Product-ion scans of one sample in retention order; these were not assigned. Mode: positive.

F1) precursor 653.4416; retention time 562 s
mass = [119.0860, 91.9344, 91.9283, 102.1281, 621.9762, 153.9883, 445.5327, 54.0521, 218.2468, 96.0416];
height = [1.00, 0.13, 0.10, 0.05, 0.03, 0.03, 0.03, 0.03, 0.03, 0.03];

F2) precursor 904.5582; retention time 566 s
mass = [184.0735, 86.0971, 904.5635, 125.0001, 91.9285, 886.5769, 91.9348];
height = [1.00, 0.19, 0.14, 0.11, 0.03, 0.03, 0.03];

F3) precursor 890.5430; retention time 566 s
mass = [184.0735, 86.0971, 890.5482, 125.0002, 91.9314, 198.0899];
height = [1.00, 0.19, 0.14, 0.12, 0.05, 0.03];

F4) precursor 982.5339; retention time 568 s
mass = [184.0736, 86.0971, 124.9998, 982.5323, 91.9302, 185.0771, 946.5372, 914.5235, 104.1076, 471.7878];
height = [1.00, 0.19, 0.11, 0.10, 0.07, 0.04, 0.03, 0.03, 0.02, 0.02];

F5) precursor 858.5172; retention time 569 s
mass = [184.0735, 86.0971, 858.5121, 198.0897, 125.0001, 91.9334, 413.2678, 469.3319, 636.8267, 822.5427];
height = [1.00, 0.25, 0.16, 0.12, 0.11, 0.05, 0.03, 0.03, 0.02, 0.02];

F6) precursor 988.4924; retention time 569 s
mass = [184.0735, 86.0970, 988.4944, 91.9318, 125.0002, 410.6511, 759.2192, 71.0735];
height = [1.00, 0.25, 0.18, 0.13, 0.12, 0.03, 0.02, 0.02];

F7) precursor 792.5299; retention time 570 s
mass = [184.0735, 86.0971, 91.9295, 792.5273, 125.0003, 569.1143, 721.3574, 642.7631, 220.9707, 121.1630];
height = [1.00, 0.22, 0.14, 0.11, 0.06, 0.04, 0.03, 0.03, 0.03, 0.03];

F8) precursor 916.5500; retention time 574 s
mass = [184.0737, 86.0971, 124.9999, 469.3291, 916.5405, 91.9294, 470.3339, 185.0778, 264.0323];
height = [1.00, 0.26, 0.13, 0.11, 0.11, 0.08, 0.07, 0.04, 0.02];

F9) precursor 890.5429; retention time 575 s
mass = [184.0735, 86.0971, 890.5457, 125.0001, 91.9288, 185.0769];
height = [1.00, 0.21, 0.15, 0.13, 0.03, 0.03];

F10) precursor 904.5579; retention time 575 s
mass = [184.0735, 904.5616, 86.0971, 125.0001, 91.9295];
height = [1.00, 0.21, 0.18, 0.12, 0.04];

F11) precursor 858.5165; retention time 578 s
mass = [184.0735, 86.0971, 858.5164, 91.9318, 125.0003, 413.2666, 198.0893, 469.3311];
height = [1.00, 0.21, 0.16, 0.14, 0.10, 0.04, 0.02, 0.02];

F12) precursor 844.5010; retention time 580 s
mass = [184.0735, 86.0970, 91.9328, 124.9998, 844.5005, 60.0818];
height = [1.00, 0.14, 0.14, 0.10, 0.10, 0.02];

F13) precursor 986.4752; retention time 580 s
mass = [184.0735, 86.0971, 91.9311, 125.0000, 185.0762];
height = [1.00, 0.21, 0.16, 0.14, 0.04];

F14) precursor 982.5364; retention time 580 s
mass = [184.0735, 86.0970, 125.0003, 982.5330, 91.9347, 91.9284, 185.0768, 670.0461, 482.3501, 551.0645];
height = [1.00, 0.20, 0.16, 0.12, 0.09, 0.08, 0.03, 0.02, 0.02, 0.02];

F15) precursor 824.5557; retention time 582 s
mass = [184.0736, 86.0971, 125.0001, 756.5579, 788.5825, 185.0763, 91.9325];
height = [1.00, 0.16, 0.10, 0.07, 0.04, 0.03, 0.03];

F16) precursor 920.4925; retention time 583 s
mass = [184.0736, 86.0971, 91.9322, 125.0001, 185.0773, 71.0737, 718.1104, 859.2271, 604.8415];
height = [1.00, 0.23, 0.15, 0.12, 0.04, 0.03, 0.02, 0.02, 0.02];

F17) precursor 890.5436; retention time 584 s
mass = [184.0734, 86.0971, 890.5455, 125.0001, 185.0772];
height = [1.00, 0.18, 0.13, 0.10, 0.03];

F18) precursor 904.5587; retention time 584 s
mass = [184.0735, 86.0970, 904.5644, 125.0001, 91.9313];
height = [1.00, 0.20, 0.11, 0.10, 0.07];

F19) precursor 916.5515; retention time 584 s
mass = [184.0736, 86.0971, 469.3314, 125.0002, 916.5439, 470.3327, 91.9340, 185.0774, 71.0736];
height = [1.00, 0.24, 0.18, 0.11, 0.09, 0.09, 0.06, 0.03, 0.02];

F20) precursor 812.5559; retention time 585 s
mass = [184.0736, 86.0972, 812.5541, 125.0001, 60.0816];
height = [1.00, 0.17, 0.12, 0.10, 0.03];

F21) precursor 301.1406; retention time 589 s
mass = [301.1414, 106.0656, 91.9332, 164.9205, 91.9278, 199.0448, 296.0717, 102.9340, 76.0750];
height = [1.00, 0.05, 0.04, 0.02, 0.01, 0.01, 0.01, 0.01, 0.01];

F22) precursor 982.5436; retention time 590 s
mass = [184.0736, 86.0969, 124.9999, 982.5352, 91.9307, 185.0762, 800.9862, 455.4799, 888.2974, 161.8846];
height = [1.00, 0.18, 0.14, 0.14, 0.12, 0.04, 0.03, 0.02, 0.02, 0.02];

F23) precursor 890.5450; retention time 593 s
mass = [184.0735, 86.0971, 890.5438, 125.0001, 91.9313, 185.0771];
height = [1.00, 0.18, 0.13, 0.10, 0.04, 0.02];

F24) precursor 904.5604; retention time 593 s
mass = [184.0735, 86.0971, 904.5629, 125.0000, 91.9285, 91.9349];
height = [1.00, 0.19, 0.12, 0.09, 0.05, 0.04];

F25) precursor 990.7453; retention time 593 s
mass = [283.2632, 184.0733, 990.7431, 86.0970, 125.0000, 185.0770, 91.9294, 233.1913, 284.2675, 474.7867];
height = [1.00, 0.69, 0.44, 0.22, 0.13, 0.05, 0.04, 0.04, 0.04, 0.04];

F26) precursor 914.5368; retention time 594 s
mass = [184.0735, 86.0973, 91.9342, 914.5276, 91.9280, 146.9814, 469.3271, 658.5036, 125.0000, 843.3648];
height = [1.00, 0.36, 0.23, 0.23, 0.10, 0.09, 0.08, 0.08, 0.07, 0.07];

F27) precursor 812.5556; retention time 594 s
mass = [184.0735, 86.0971, 812.5550, 125.0002, 60.0816, 91.9311, 185.0766];
height = [1.00, 0.19, 0.11, 0.09, 0.04, 0.03, 0.02];

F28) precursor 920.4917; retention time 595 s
mass = [184.0735, 86.0971, 125.0000, 91.9329, 920.5049, 185.0770];
height = [1.00, 0.19, 0.11, 0.10, 0.03, 0.03];

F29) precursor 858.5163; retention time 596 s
mass = [184.0736, 86.0971, 858.5182, 125.0002, 413.2656, 91.9309, 60.0817, 198.0893];
height = [1.00, 0.21, 0.14, 0.08, 0.07, 0.07, 0.03, 0.02];

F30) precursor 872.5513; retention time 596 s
mass = [184.0736, 86.0972, 91.9311, 125.0003, 872.5419, 366.1048, 473.4913];
height = [1.00, 0.18, 0.14, 0.09, 0.09, 0.02, 0.02];

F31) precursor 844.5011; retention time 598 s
mass = [184.0735, 86.0972, 125.0001, 844.4983, 91.9340, 91.9280, 649.2413, 690.5930, 424.6611, 75.9737];
height = [1.00, 0.25, 0.14, 0.10, 0.09, 0.04, 0.03, 0.03, 0.03, 0.03];

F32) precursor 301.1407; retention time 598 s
mass = [301.1415, 106.0656, 91.9299, 102.0920, 236.9844, 80.9481, 121.0029, 183.1277, 187.8521, 54.9913];
height = [1.00, 0.05, 0.05, 0.02, 0.01, 0.01, 0.01, 0.01, 0.01, 0.01];

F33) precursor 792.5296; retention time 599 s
mass = [184.0736, 91.9303, 86.0972, 792.5263, 125.0001, 60.0816, 185.0753, 243.1692];
height = [1.00, 0.17, 0.17, 0.16, 0.08, 0.04, 0.02, 0.02];

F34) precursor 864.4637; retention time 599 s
mass = [184.0736, 86.0972, 125.0001, 864.4650, 185.0778, 91.9323, 71.0738, 60.0819];
height = [1.00, 0.24, 0.17, 0.11, 0.07, 0.06, 0.02, 0.02];

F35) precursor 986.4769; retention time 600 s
mass = [184.0736, 86.0971, 986.4836, 125.0003, 91.9332, 185.0771, 950.4981, 91.9272];
height = [1.00, 0.24, 0.14, 0.14, 0.07, 0.05, 0.03, 0.02];

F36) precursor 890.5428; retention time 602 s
mass = [184.0735, 86.0971, 890.5441, 125.0000, 185.0771];
height = [1.00, 0.21, 0.16, 0.10, 0.02];

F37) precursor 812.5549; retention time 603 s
mass = [184.0735, 86.0971, 125.0001, 812.5573, 91.9333, 59.0613, 60.0816, 185.0777];
height = [1.00, 0.17, 0.10, 0.10, 0.04, 0.04, 0.04, 0.03];

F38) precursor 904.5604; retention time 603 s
mass = [184.0736, 86.0971, 904.5693, 91.9337, 125.0005, 286.9906, 838.8617, 185.0767];
height = [1.00, 0.17, 0.14, 0.08, 0.07, 0.03, 0.02, 0.02];

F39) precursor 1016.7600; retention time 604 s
mass = [309.2792, 1016.7578, 184.0733, 91.9323, 978.7449, 310.2826, 889.5928, 86.0973, 165.0913, 121.0645];
height = [1.00, 0.59, 0.58, 0.07, 0.06, 0.06, 0.06, 0.06, 0.05, 0.05];

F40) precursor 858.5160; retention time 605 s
mass = [184.0736, 86.0971, 858.5106, 91.9285, 125.0002, 91.9347, 413.2671, 599.5033, 469.3277, 672.1753];
height = [1.00, 0.24, 0.14, 0.10, 0.10, 0.09, 0.05, 0.05, 0.04, 0.03];

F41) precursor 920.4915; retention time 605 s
mass = [184.0735, 86.0971, 124.9999, 91.9334, 185.0770];
height = [1.00, 0.24, 0.11, 0.08, 0.05];

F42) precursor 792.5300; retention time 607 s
mass = [184.0735, 792.5317, 86.0971, 125.0002, 91.9331, 71.0738];
height = [1.00, 0.32, 0.28, 0.10, 0.09, 0.02];

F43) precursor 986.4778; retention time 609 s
mass = [184.0736, 86.0971, 125.0003, 986.4829, 91.9318, 185.0769];
height = [1.00, 0.21, 0.14, 0.11, 0.07, 0.06];

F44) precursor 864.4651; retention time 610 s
mass = [184.0736, 86.0972, 91.9331, 124.9999, 864.4591, 185.0764];
height = [1.00, 0.26, 0.12, 0.10, 0.10, 0.03];

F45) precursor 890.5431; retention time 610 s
mass = [184.0735, 86.0971, 890.5444, 125.0002, 185.0772];
height = [1.00, 0.19, 0.13, 0.10, 0.02];

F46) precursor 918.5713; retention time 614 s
mass = [184.0736, 86.0971, 125.0001, 918.5831, 185.0777];
height = [1.00, 0.20, 0.12, 0.07, 0.05];

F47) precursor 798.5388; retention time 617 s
mass = [184.0736, 86.0972, 91.9312, 125.0003, 798.5415, 59.0500];
height = [1.00, 0.19, 0.12, 0.12, 0.10, 0.03];

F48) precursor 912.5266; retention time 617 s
mass = [184.0737, 657.5071, 86.0972, 912.5338, 146.9821, 91.9337, 125.0002, 853.4571, 185.0769, 125.1074];
height = [1.00, 0.49, 0.42, 0.36, 0.19, 0.10, 0.08, 0.08, 0.06, 0.04];

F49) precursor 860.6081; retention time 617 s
mass = [262.2531, 184.0739, 91.9304, 518.4946, 86.0971, 469.3317, 413.2662, 250.2526, 263.2575, 280.2627];
height = [1.00, 0.52, 0.29, 0.23, 0.18, 0.08, 0.08, 0.06, 0.06, 0.06];

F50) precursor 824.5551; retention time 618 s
mass = [184.0735, 86.0971, 125.0000, 756.5588, 91.9332, 824.5503, 788.5743, 60.0816];
height = [1.00, 0.20, 0.11, 0.05, 0.04, 0.04, 0.03, 0.03];

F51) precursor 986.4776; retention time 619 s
mass = [184.0737, 86.0971, 125.0001, 986.4764, 91.9297, 185.0771, 950.5098];
height = [1.00, 0.22, 0.17, 0.11, 0.09, 0.07, 0.02];

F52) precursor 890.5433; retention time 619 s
mass = [184.0736, 86.0971, 890.5451, 125.0002, 185.0772];
height = [1.00, 0.19, 0.15, 0.11, 0.02];

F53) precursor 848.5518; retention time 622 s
mass = [184.0735, 86.0969, 125.0001, 91.9297, 848.5577, 73.0293, 146.9818, 812.5768];
height = [1.00, 0.18, 0.11, 0.06, 0.06, 0.02, 0.02, 0.02];

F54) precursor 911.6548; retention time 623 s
mass = [521.3819, 413.2664, 184.0734, 86.0970, 301.1417, 91.9289, 414.2691, 522.3868, 125.0002, 91.9346];
height = [1.00, 0.96, 0.90, 0.28, 0.13, 0.08, 0.07, 0.07, 0.06, 0.06];

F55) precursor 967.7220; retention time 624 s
mass = [469.3292, 521.3817, 184.0733, 86.0971, 470.3312, 91.9305, 522.3851, 125.0001, 355.2863, 327.2551];
height = [1.00, 0.93, 0.76, 0.18, 0.17, 0.17, 0.14, 0.07, 0.06, 0.05];

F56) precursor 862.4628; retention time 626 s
mass = [184.0734, 86.0970, 125.0000, 862.4650, 91.9302, 185.0767, 71.0736, 263.2557, 146.9809, 60.0815];
height = [1.00, 0.25, 0.14, 0.11, 0.03, 0.03, 0.03, 0.03, 0.02, 0.02];

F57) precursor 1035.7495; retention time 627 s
mass = [537.3555, 184.0734, 91.9339, 538.3607, 86.0974, 91.9275, 146.9821, 104.1079, 124.9997, 235.0241];
height = [1.00, 0.45, 0.21, 0.17, 0.15, 0.07, 0.05, 0.04, 0.04, 0.04];

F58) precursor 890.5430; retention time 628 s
mass = [184.0735, 86.0971, 890.5455, 125.0001, 185.0774];
height = [1.00, 0.15, 0.13, 0.10, 0.03];

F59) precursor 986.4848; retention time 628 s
mass = [184.0736, 86.0971, 125.0000, 986.4860, 91.9291, 185.0768, 950.4882];
height = [1.00, 0.22, 0.14, 0.10, 0.07, 0.03, 0.03];

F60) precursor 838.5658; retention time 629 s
mass = [184.0734, 86.0972, 91.9308, 125.0000, 838.5645, 687.8286, 455.2183, 185.0768, 276.3011, 60.0814];
height = [1.00, 0.20, 0.19, 0.11, 0.03, 0.03, 0.02, 0.02, 0.02, 0.02];

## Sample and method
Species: Homo sapiens
MS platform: Q-Exactive
Preparation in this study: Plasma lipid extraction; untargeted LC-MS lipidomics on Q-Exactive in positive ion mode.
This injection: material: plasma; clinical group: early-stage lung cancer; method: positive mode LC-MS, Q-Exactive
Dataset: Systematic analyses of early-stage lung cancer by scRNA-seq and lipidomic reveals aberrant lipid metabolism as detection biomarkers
